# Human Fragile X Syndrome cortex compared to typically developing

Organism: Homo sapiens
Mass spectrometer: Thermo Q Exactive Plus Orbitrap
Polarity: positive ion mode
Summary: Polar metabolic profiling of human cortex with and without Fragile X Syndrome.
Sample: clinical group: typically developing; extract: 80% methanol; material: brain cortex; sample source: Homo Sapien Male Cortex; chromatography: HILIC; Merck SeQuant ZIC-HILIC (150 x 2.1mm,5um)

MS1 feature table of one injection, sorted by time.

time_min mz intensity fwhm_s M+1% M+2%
1.92 131.070 5.6e5 13 - -
1.92 324.201 4.9e5 12 - -
1.92 215.128 4.7e5 12 - -
1.92 246.170 3.9e5 9 - -
1.92 352.232 3.9e5 10 - -
1.92 105.070 3.4e5 22 - -
1.92 229.143 3.4e5 14 - -
1.92 306.191 3.4e5 12 - -
1.92 81.070 3.3e5 20 - -
1.92 205.122 3.1e5 17 - -
1.92 243.122 3.0e5 12 - -
1.92 207.138 2.9e5 20 - -
1.92 253.143 2.6e5 23 - -
1.92 289.164 2.5e5 13 - -
1.92 294.191 2.4e5 10 - -
1.92 157.086 2.3e5 17 - -
1.92 335.221 2.2e5 25 - -
1.92 213.148 2.1e5 19 - -
1.92 225.112 2.1e5 22 - -
1.92 237.170 1.9e5 9 - -
1.92 338.217 1.9e5 13 - -
1.92 183.138 1.9e5 17 - -
1.92 143.070 1.7e5 13 - -
1.92 177.091 1.6e5 22 - -
1.92 771.405 1.6e5 20 98 -
1.92 311.206 1.6e5 10 - -
1.92 450.321 1.5e5 10 - -
1.92 231.123 1.5e5 13 - -
1.92 261.126 1.5e5 7 - -
1.92 328.233 1.5e5 9 - -
1.92 382.243 1.4e5 17 - -
1.92 276.180 1.3e5 16 - -
1.92 394.243 1.3e5 9 - -
1.92 155.070 1.3e5 23 - -
1.92 216.196 1.1e5 6 - -
1.92 248.149 1.1e5 9 - -
1.92 79.055 1.1e5 16 - -
1.92 277.179 9.2e4 22 - -
1.92 309.169 8.8e4 19 - -
1.92 173.081 8.7e4 9 - -
1.94 283.154 2.8e5 22 - -
1.94 432.280 2.6e5 12 - -
1.94 343.295 2.4e5 14 - -
1.94 95.050 2.4e5 26 - -
1.94 201.112 2.0e5 16 - -
1.94 129.091 1.6e5 17 - -
1.94 113.096 1.5e5 20 - -
1.94 199.133 1.5e5 20 - -
1.94 153.127 1.4e5 23 - -
1.94 145.101 1.4e5 22 - -
1.94 137.132 1.3e5 17 - -
1.94 241.180 1.1e5 22 - -
1.94 181.159 9.3e4 10 - -
1.97 274.274 5.0e5 20 22 -
1.97 388.254 4.9e5 10 21 -
1.97 267.180 4.5e5 10 - -
1.97 202.090 4.5e5 13 - -
1.97 198.185 2.6e5 10 - -
1.97 303.173 2.6e5 7 - -
1.97 304.248 2.5e5 13 - -
1.97 151.075 2.3e5 22 - -
1.97 180.175 2.1e5 6 - -
1.97 304.175 1.6e5 20 - -
1.97 163.148 1.6e5 16 - -
1.97 187.096 1.5e5 20 - -
1.97 141.055 9.6e4 6 - -
1.99 223.154 5.3e5 9 - -
1.99 414.300 4.6e5 13 36 -
1.99 432.310 3.0e5 13 - -
1.99 578.366 2.5e5 10 - -
1.99 350.163 2.3e5 7 - -
1.99 193.143 2.1e5 7 - -
1.99 83.050 2.1e5 22 - -
1.99 160.133 1.4e5 10 - -
1.99 314.217 1.4e5 6 - -
1.99 297.191 1.4e5 6 - -
1.99 370.168 1.1e5 12 - -
2.02 253.164 4.4e5 7 - -
2.02 267.159 4.0e5 20 - -
2.02 209.117 4.0e5 20 - -
2.02 278.142 3.6e5 6 - -
2.02 327.201 3.4e5 9 - -
2.02 576.571 3.4e5 7 - -
2.02 351.216 2.3e5 25 - -
2.02 342.238 2.2e5 9 - -
2.02 372.183 1.8e5 7 - -
2.02 566.550 1.7e5 6 - -
2.02 271.165 1.7e5 6 - -
2.02 390.194 1.6e5 6 - -
2.02 296.131 1.5e5 7 - -
2.02 353.232 1.5e5 20 - -
2.02 281.138 1.5e5 17 - -
2.02 306.264 1.5e5 10 - -
2.02 288.126 1.4e5 10 - -
2.02 247.133 1.4e5 20 - -
2.02 231.138 1.4e5 23 - -
2.02 244.100 1.2e5 17 - -
2.02 237.112 9.8e4 14 - -
2.02 179.070 7.6e4 13 - -
2.04 256.100 6.1e5 9 - -
